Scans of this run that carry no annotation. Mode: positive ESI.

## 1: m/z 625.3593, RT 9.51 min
281.249:133 367.180:922 368.226:121 369.352:50 393.321:51 453.225:814 454.339:137 539.325:999 540.360:260 541.433:38 605.544:72 606.388:139 607.522:98 608.638:34

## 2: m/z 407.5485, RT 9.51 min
89.068:229 111.140:53 151.147:47 213.096:58 221.154:105 239.181:999 240.237:98 257.317:269 301.283:227 302.272:59 319.272:51 360.381:601 363.361:103 389.272:96

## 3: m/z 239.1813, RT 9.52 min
89.130:255 133.079:999 134.203:90 177.253:226 195.130:53 221.219:74

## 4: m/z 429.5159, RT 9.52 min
129.095:52 179.133:58 215.136:999 216.230:118 343.256:109 382.352:113 393.425:52 397.363:358 398.446:81 409.323:65 410.397:72 411.334:212 412.301:74 427.400:56

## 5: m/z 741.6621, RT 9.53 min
225.255:141 511.458:77 517.597:88 529.492:86 563.470:99 581.598:200 687.643:289 704.927:76 705.642:512 706.621:143 721.600:84 722.596:94 723.617:999 724.716:303

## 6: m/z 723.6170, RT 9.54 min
373.341:98 511.389:95 527.564:37 545.281:44 563.633:90 581.463:86 685.670:43 687.135:57 687.763:264 688.824:65 703.616:95 704.602:66 705.696:999 706.770:171

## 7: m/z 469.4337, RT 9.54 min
313.283:74 315.304:999 316.316:208 319.379:78 341.305:78 397.333:476 415.093:81 433.328:275 434.234:78 449.439:275 450.414:761 451.367:916 452.467:310 467.443:161

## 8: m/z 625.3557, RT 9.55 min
281.220:107 367.276:826 368.291:141 393.354:58 453.293:663 454.274:146 455.323:37 539.373:999 540.313:221 605.450:115 606.373:182 607.426:124 608.466:39 623.545:40

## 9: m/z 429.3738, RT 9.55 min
129.097:35 179.219:53 215.162:999 336.351:53 343.209:108 382.345:98 393.288:80 397.364:259 398.402:59 409.349:77 410.452:76 411.373:187 412.342:45 427.404:52

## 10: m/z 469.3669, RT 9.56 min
283.194:157 315.257:999 316.381:117 363.379:116 397.272:385 409.419:105 433.418:401 434.363:102 435.389:93 449.379:377 450.381:907 451.320:911 452.358:289 467.425:177

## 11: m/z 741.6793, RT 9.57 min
451.401:63 511.476:65 529.476:88 563.531:131 581.503:195 669.603:72 682.516:73 683.574:71 687.625:227 705.624:445 706.668:144 721.755:83 723.571:999 724.616:279

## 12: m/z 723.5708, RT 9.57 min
373.294:134 493.586:71 511.434:63 545.592:54 563.517:81 581.367:82 669.530:53 687.789:336 688.695:98 703.746:131 704.706:115 705.648:999 706.668:285 721.793:76

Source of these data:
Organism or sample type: Natrarchaeobius haloalkaliphilus
Acquired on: LTQ XL
Material: archaeal biomass lipid extract
Setting: hypersaline lake isolate
Data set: Lipidome of archaea From Hypersaline Lakes2
